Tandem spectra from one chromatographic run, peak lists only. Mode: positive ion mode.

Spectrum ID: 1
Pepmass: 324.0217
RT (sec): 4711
       m/z  intensità
=====================
   121.164          5
   123.119          6
   163.073          5
   177.961          9
   179.003         22
   180.070         16
   207.148          6
   212.165          7
   223.205          8
   225.158          9
   235.271         12
   236.248          6
   239.099         15
   242.188          4
   248.219          6
   249.215          6
   250.267          7
   252.150          5
   261.218          7
   262.197          9
   263.190         20
   264.060         86
   265.027         69
   266.105         32
   278.326          7
   279.274         10
   281.183         15
   282.152         16
   287.261          6
   288.310         16
   289.189          9
   291.290          4
   296.305          7
   305.313         78
   306.277        100
   307.149         25

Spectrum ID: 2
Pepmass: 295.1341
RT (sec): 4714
       m/z  intensità
=====================
    95.015          3
   123.089          6
   137.052          6
   149.169          5
   151.151          5
   165.060          3
   170.895          3
   177.195          4
   178.986         19
   181.012          4
   193.189          4
   207.032          6
   211.042          3
   221.205          9
   223.270          4
   234.186          4
   235.064         36
   236.164         12
   237.151         28
   238.238          4
   249.274          7
   251.156          5
   252.149          3
   253.106         10
   259.247          7
   267.204          6
   276.282          4
   277.188        100
   278.230         13

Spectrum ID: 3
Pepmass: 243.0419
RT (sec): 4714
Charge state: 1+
       m/z  intensità
=====================
    96.973          5
   122.953          6
   124.969          4
   139.968         13
   139.979         11
   141.965         16
   141.996        100
   142.980          5
   143.964          3
   160.006          5
   165.965         12
   165.996         45
   167.964          3
   179.006          6
   182.974         36
   182.993         10
   183.022         91
   183.975         62
   184.006          5
   184.990         59
   189.002          5
   201.032          7

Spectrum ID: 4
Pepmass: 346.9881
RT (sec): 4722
       m/z  intensità
=====================
   123.049          5
   176.978          6
   186.957          9
   191.169          6
   199.017          5
   203.114          6
   205.031          6
   211.125          4
   221.127          7
   223.103          4
   233.262          6
   239.194          7
   249.284          5
   259.126          6
   262.053          5
   263.078          6
   265.068         16
   266.327          4
   267.254          8
   273.168          9
   275.099          5
   285.162         14
   287.086         30
   289.138         30
   301.363         10
   303.064         17
   304.022          7
   305.198         26
   306.118          6
   319.210          7
   320.199          4
   324.289          4
   328.259         24
   329.214        100
   330.229         21
   331.165          4

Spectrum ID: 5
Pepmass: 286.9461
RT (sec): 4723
       m/z  intensità
=====================
   104.992        100
   177.067         11
   204.956          3

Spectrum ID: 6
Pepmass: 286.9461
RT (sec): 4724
       m/z  intensità
=====================
   104.953        100
   135.126          5
   159.076          4
   177.015          9
   189.194          3
   191.131          3
   205.040         16
   223.094          3
   224.988          9
   226.076          4
   227.064         14
   228.078          9
   228.968         17
   241.240          5
   244.176          9
   245.064          6
   245.978          4
   251.106          9
   259.154          5
   268.234         15
   269.163         39
   270.150         11

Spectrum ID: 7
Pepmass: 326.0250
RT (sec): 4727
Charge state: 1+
       m/z  intensità
=====================
    98.984         12
   153.069          3
   183.022          4
   223.994         37
   224.978         60
   233.035          5
   249.973         17
   266.005         15
   266.985        100
   267.009         27
   267.992          7

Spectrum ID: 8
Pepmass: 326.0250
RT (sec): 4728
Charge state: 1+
       m/z  intensità
=====================
   123.037          3
   133.052          4
   137.062          5
   174.926          4
   177.142          3
   182.977          6
   197.091         14
   209.181          3
   245.036          7
   251.023         33
   253.122          6
   266.044          7
   266.935        100
   268.127          4
   269.062          9
   281.158          4
   284.117          3
   285.103          9
   291.269          6
   308.183          7
   309.160         26
   310.189          7
   318.082          3

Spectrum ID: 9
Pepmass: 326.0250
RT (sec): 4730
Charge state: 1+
       m/z  intensità
=====================
   222.993          6
   223.977         14
   224.978         75
   266.005         38
   266.989        100

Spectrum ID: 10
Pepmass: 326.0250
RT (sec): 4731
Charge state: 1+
       m/z  intensità
=====================
   181.037          5
   181.995          3
   238.148          5
   251.173          4
   252.225          3
   263.175          5
   264.181          4
   265.143         13
   265.972        100
   267.024         29
   268.051         12
   284.175          5
   290.171          5
   291.190          4
   307.237         26
   308.188         44
   309.137         11

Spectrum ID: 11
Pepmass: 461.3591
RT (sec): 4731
       m/z  intensità
=====================
    93.937          6
   101.067          8
   119.868          6
   126.858          6
   135.012          6
   138.000         11
   148.131          6
   149.023        100
   162.095          7
   170.944          5
   179.026         17
   181.084         11
   195.098         14
   207.948          6
   222.974          8
   232.879          6
   233.849          6
   255.120         12
   265.862          6
   329.189          8
   338.962          6
   370.984          6
   387.206          7
   396.812          7
   401.250         12
   403.228         10
   443.386         10

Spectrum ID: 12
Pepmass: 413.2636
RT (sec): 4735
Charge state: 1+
       m/z  intensità
=====================
   170.943          2
   189.021          1
   195.109          2
   209.007          2
   222.950          1
   255.117          2
   281.138          2
   283.187          2
   293.164          1
   299.278          2
   301.120         45
   302.092          5
   325.183          2
   327.981          2
   331.176          2
   339.190          3
   352.437          2
   353.254          7
   354.136          3
   355.209          6
   369.272          2
   371.153          3
   377.236          2
   385.314          2
   394.286          2
   395.310         16
   396.292          3
   413.262        100

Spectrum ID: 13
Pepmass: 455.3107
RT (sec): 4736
       m/z  intensità
=====================
   137.019          7
   195.123          8
   209.084          7
   211.045          8
   239.043          6
   267.201         14
   273.108         11
   281.168          9
   297.220          7
   307.172          7
   315.175         20
   323.251         15
   325.188         15
   326.122          6
   329.164         19
   341.200          7
   349.211          8
   359.204         17
   367.261         13
   370.216         15
   371.169         28
   373.199         31
   381.200         29
   393.201          6
   395.226         76
   396.157         15
   397.195         29
   399.232         13
   411.201          6
   412.239          8
   413.315          8
   419.380         11
   425.190         12
   436.414          9
   437.435        100
   438.308         24

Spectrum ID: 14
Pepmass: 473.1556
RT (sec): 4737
       m/z  intensità
=====================
   103.075         11
   104.991          8
   116.967         11
   195.036         94
   237.082         41
   253.141          3
   296.940          5
   320.970          4
   331.176          3
   361.156         36
   388.074          4
   414.896          4
   417.218        100

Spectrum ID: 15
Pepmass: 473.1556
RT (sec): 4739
       m/z  intensità
=====================
   195.022          6
   237.022        100
   287.140          4
   385.373          4
   391.336          4
   412.666          6
   413.412          6
   415.265         14
   417.266         64
   429.182          5
   431.324          4
   454.536          9
   455.470         28
   456.491          7
   465.059          4

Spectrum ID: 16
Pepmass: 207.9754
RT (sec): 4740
       m/z  intensità
=====================
    59.968          4
    98.026          6
   102.052         10
   105.067          5
   110.055          9
   119.155         13
   122.128         22
   123.136          9
   125.931          7
   136.078         12
   137.172         23
   138.076         13
   146.926         10
   150.181          9
   151.129         36
   151.963          7
   161.123          5
   161.993          3
   165.128         51
   166.097         61
   166.989         26
   172.049          9
   179.115         11
   180.180         28
   189.162         23
   190.168         64
   191.122        100
   193.132         30

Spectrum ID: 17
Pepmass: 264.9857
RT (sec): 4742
       m/z  intensità
=====================
   221.992          9
   222.976        100
   223.978         19
   247.241          5
   247.971          3
   264.986         77

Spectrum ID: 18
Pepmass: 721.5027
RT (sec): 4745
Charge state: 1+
       m/z  intensità
=====================
   183.969         44
   455.479          9
   477.298          9
   537.253         10
   539.263          8
   548.454         14
   575.321          9
   588.454         10
   597.639         14
   603.323          9
   617.409         10
   633.494         16
   635.652         17
   636.527         19
   637.319         16
   639.232         31
   640.200         22
   647.607         18
   661.509         85
   662.572         19
   663.349         34
   664.460         13
   665.465         20
   674.724          9
   678.733         11
   679.558         19
   680.582          8
   681.403         10
   682.755         10
   685.533         19
   686.388         18
   692.728          9
   702.652         47
   703.601        100
   704.514         62
   705.414         18

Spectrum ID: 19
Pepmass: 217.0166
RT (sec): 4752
       m/z  intensità
=====================
    59.050         21
   111.075          4
   115.095          6
   155.009         37
   157.018        100
   157.885          8
   161.119          5
   173.009         36
   175.017          7
   176.017          3
   189.141          5
   198.196          4
   199.145         43

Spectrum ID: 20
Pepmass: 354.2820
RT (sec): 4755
       m/z  intensità
=====================
   102.996        100
   175.070         53
   294.249          4
   296.147          3
   308.199          3
   312.249          3
   336.352         22
   337.262         30

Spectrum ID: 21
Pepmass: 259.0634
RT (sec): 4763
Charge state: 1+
       m/z  intensità
=====================
   109.024          5
   114.974          4
   120.109          4
   123.096         10
   135.127          5
   149.074          5
   156.918         34
   158.953          7
   161.091          5
   164.157          4
   177.049         23
   185.096          8
   189.136          6
   196.022          3
   197.956         23
   199.107         28
   200.051         10
   201.118         19
   211.225          6
   213.198          8
   215.133          6
   216.935        100
   223.234          6
   227.064          3
   230.292          5
   231.113         16
   234.245          4
   240.215         37
   241.184         83
   242.134         23

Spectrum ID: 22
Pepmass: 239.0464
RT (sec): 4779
       m/z  intensità
=====================
   116.968         43
   117.971         17
   134.979          4
   138.000         49
   156.010          4
   162.000         24
   179.027         80
   180.010          3
   180.995         34
   182.153          8
   195.036         44
   196.039        100
   196.169          4
   197.040         50

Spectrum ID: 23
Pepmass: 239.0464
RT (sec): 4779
       m/z  intensità
=====================
   133.082          7
   178.094          5
   178.993        100
   181.027          4
   182.077         10
   193.176          4
   194.960         26
   195.991         61
   197.055         34
   221.144         32
   222.165          6

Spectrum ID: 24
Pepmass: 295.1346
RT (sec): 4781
       m/z  intensità
=====================
   109.142          5
   125.118          4
   137.057          9
   149.080          3
   165.061          4
   177.213          6
   179.084         13
   181.065          5
   193.031          5
   206.087          3
   207.176          6
   209.146          4
   221.148          9
   222.161          3
   233.178          3
   235.069         28
   236.132          3
   237.030         24
   238.090          5
   239.208          6
   249.172         12
   251.045          5
   252.188          4
   253.161         10
   259.202          9
   260.266          3
   267.223          7
   277.177        100
   278.171         16

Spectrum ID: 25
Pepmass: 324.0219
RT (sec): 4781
       m/z  intensità
=====================
   222.976         40
   264.003         39
   264.986        100

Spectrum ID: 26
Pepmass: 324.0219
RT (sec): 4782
       m/z  intensità
=====================
   137.063          5
   139.036          5
   167.124          4
   178.115          4
   179.051         15
   180.080         25
   181.014          8
   182.078          7
   195.116          4
   209.130         10
   210.228          6
   221.260          4
   235.251          6
   238.978         17
   243.014          9
   246.182          4
   249.233          7
   250.156          4
   262.242          4
   264.175         66
   265.009         54
   266.063         23
   268.172          7
   278.219          4
   279.337          6
   280.244          4
   281.164          8
   282.197         14
   287.281          5
   288.253          9
   289.294          6
   295.282          8
   296.227          7
   305.250         44
   306.332        100
   307.208         21

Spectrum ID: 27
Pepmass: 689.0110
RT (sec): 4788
       m/z  intensità
=====================
   503.377          4
   571.305          4
   603.750          5
   607.488          3
   615.533          5
   627.586          3
   628.757         14
   629.451         16
   630.952        100
   670.695         17
   671.703         28
   672.625          4

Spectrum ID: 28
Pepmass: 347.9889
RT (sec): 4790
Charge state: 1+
       m/z  intensità
=====================
   109.084         11
   165.143          6
   178.006          6
   179.039          7
   187.052          7
   189.178          4
   191.162          5
   200.018          6
   203.126          8
   204.199          9
   205.119         11
   221.261          8
   231.127          4
   232.217         12
   235.852          8
   249.211          4
   263.061         22
   266.113         19
   274.174          9
   275.050          5
   276.017         13
   287.221         23
   288.080         78
   290.139         15
   302.297         16
   303.311          4
   304.187         19
   305.172         15
   306.128         23
   306.951          8
   319.244         14
   320.319         15
   324.962          5
   329.331         38
   330.243        100
   331.192         39

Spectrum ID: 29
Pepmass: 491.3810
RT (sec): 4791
       m/z  intensità
=====================
   179.108          6
   239.130          4
   270.242          7
   293.276          4
   321.265          4
   327.308          3
   329.232          7
   349.144          5
   372.296          3
   377.367          3
   379.321          3
   385.263          6
   389.294          3
   391.352          4
   403.279          9
   407.495          4
   409.144         23
   417.327          5
   429.512          7
   431.275         42
   432.246         13
   433.279         29
   434.200          4
   435.214          4
   441.778          3
   445.388          6
   447.370          9
   448.549          6
   449.318          5
   450.097          6
   455.459          8
   456.423          4
   473.407        100
   474.404         22
   483.283          7
   489.262          3

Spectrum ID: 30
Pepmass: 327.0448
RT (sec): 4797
       m/z  intensità
=====================
    98.984         10
   174.992          4
   183.022          4
   223.994         23
   224.978         35
   249.973         14
   266.005         13
   266.985        100
   267.007         33
   267.992          9

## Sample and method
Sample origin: Homo sapiens
Acquired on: LTQ Orbitrap Velos
Treatment: MERS-CoV expressing RFP infection
Material: Calu-3 2B4 cells
Time: 3 hours
Method: lipidomics, positive mode
Title: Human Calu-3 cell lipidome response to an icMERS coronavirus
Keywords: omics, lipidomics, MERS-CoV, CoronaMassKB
